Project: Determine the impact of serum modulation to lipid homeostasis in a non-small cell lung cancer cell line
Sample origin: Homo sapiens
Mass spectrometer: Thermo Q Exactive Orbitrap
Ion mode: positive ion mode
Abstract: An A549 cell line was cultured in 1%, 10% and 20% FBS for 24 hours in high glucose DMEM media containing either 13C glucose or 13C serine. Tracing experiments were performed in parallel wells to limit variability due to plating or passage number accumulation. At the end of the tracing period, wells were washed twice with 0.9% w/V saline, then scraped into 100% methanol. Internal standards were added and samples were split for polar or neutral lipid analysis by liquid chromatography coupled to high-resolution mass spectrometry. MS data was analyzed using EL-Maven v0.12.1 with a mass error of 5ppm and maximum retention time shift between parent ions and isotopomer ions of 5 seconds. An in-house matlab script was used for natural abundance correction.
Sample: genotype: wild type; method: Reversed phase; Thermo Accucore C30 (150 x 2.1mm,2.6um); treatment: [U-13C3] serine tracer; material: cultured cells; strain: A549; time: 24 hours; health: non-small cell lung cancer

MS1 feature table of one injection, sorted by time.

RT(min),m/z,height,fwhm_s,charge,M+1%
22.53,946.777,1.3e5,12,-,-
22.53,949.725,9.1e4,6,-,-
22.53,820.734,8.5e4,9,-,-
22.54,771.647,1.2e5,10,1,52
22.55,745.632,1.7e5,8,1,53
22.55,797.662,1.5e5,13,-,-
22.56,612.592,7.2e5,8,1,45
22.56,617.547,1.6e5,8,1,45
22.57,311.294,2.0e5,8,-,-
22.57,870.741,1.9e5,10,-,-
22.58,932.769,1.1e5,15,1,62
22.59,818.723,5.7e5,26,1,54
22.60,628.374,9.6e4,7,-,-
22.60,873.692,9.1e4,6,-,-
22.60,871.743,8.7e4,8,-,-
22.61,823.678,1.1e5,19,-,-
22.61,425.399,1.0e5,6,-,-
22.62,869.742,2.9e5,19,-,-
22.63,698.665,5.8e5,7,1,45
22.63,703.620,1.9e5,7,1,52
22.66,866.780,1.0e5,12,-,-
22.70,949.724,1.2e5,7,1,75
22.72,975.740,4.1e5,6,1,68
22.72,1001.755,3.5e5,5,1,60
22.72,589.603,1.5e5,33,1,61
22.72,1017.730,1.4e5,6,1,65
22.73,991.713,1.3e5,6,-,-
22.74,763.415,8.7e4,44,-,-
22.75,875.729,4.1e5,19,1,32
22.75,959.788,9.1e4,15,-,-
22.75,734.569,8.5e4,19,-,-
22.76,500.472,3.1e5,5,1,29
22.76,789.688,1.2e5,5,-,-
22.76,874.931,1.0e5,12,-,-
22.76,992.717,9.1e4,6,-,-
22.77,784.732,6.4e5,6,-,-
22.77,806.667,5.4e5,6,1,55
22.77,902.748,2.6e5,23,1,32
22.77,977.747,9.6e4,6,-,-
22.78,813.770,7.0e5,6,1,60
22.78,390.110,8.9e4,6,-,-
22.79,874.725,7.4e5,24,-,-
22.79,941.699,3.2e5,10,1,70
22.79,804.489,9.0e4,38,-,-
22.79,594.601,8.6e4,26,-,-
22.79,618.326,8.5e4,2,-,-
22.80,915.683,4.9e5,9,1,58
22.80,780.707,2.8e5,12,1,57
22.80,549.416,8.5e4,39,-,-
22.81,863.691,6.5e5,6,1,68
22.81,908.748,2.6e5,6,1,69
22.81,901.646,1.5e5,6,1,68
22.81,607.456,9.3e4,13,-,-
22.82,873.694,7.1e5,6,1,54
22.82,806.722,4.0e5,15,1,56
22.82,889.667,1.9e5,6,1,62
22.82,549.487,1.6e5,7,-,-
22.82,303.195,1.0e5,137,-,-
22.82,602.589,1.0e5,118,-,-
22.82,760.462,9.1e4,28,-,-
22.82,924.269,8.8e4,79,-,-
22.82,1058.294,8.6e4,9,-,-
22.83,844.738,6.4e5,16,1,56
22.83,630.332,1.4e5,171,-,-
22.83,523.471,9.5e4,8,-,-
22.83,985.803,8.6e4,8,-,-
22.84,754.691,2.9e5,8,1,59
22.86,1027.770,1.8e5,7,1,78
22.86,833.742,1.3e5,16,-,-
22.86,958.785,1.1e5,17,-,-
22.88,951.740,2.7e5,13,1,73
22.88,550.592,1.6e5,6,1,40
22.88,792.707,1.5e5,6,-,-
22.89,1001.756,3.1e5,6,1,85
22.89,984.800,1.3e5,11,-,-
22.89,967.715,9.4e4,12,1,89
22.89,752.748,8.5e4,8,-,-
22.90,1017.729,1.1e5,6,1,54
22.90,322.176,9.1e4,3,-,-
22.90,290.159,8.5e4,39,-,-
22.91,822.754,1.2e5,8,1,53
22.91,950.802,1.1e5,10,-,-
22.92,796.739,6.9e5,7,1,54
22.92,832.738,2.1e5,20,-,-
22.96,770.723,4.2e5,6,1,48
22.97,738.697,9.3e4,9,-,-
22.97,712.680,8.8e4,6,-,-
23.01,661.660,8.6e4,21,-,-
23.05,901.725,4.7e5,9,1,72
23.05,925.800,1.4e5,6,-,-
23.05,950.819,8.7e4,3,-,-
23.06,917.699,1.4e5,10,1,70
23.06,849.693,1.0e5,27,1,73
23.08,875.708,3.5e5,8,1,62
23.09,939.740,1.7e5,8,1,84
23.09,891.683,9.4e4,8,-,-
23.12,826.697,5.2e5,12,1,32
23.12,913.725,2.3e5,6,1,68
23.12,575.501,1.5e5,16,1,40
23.13,823.749,2.0e5,13,-,-
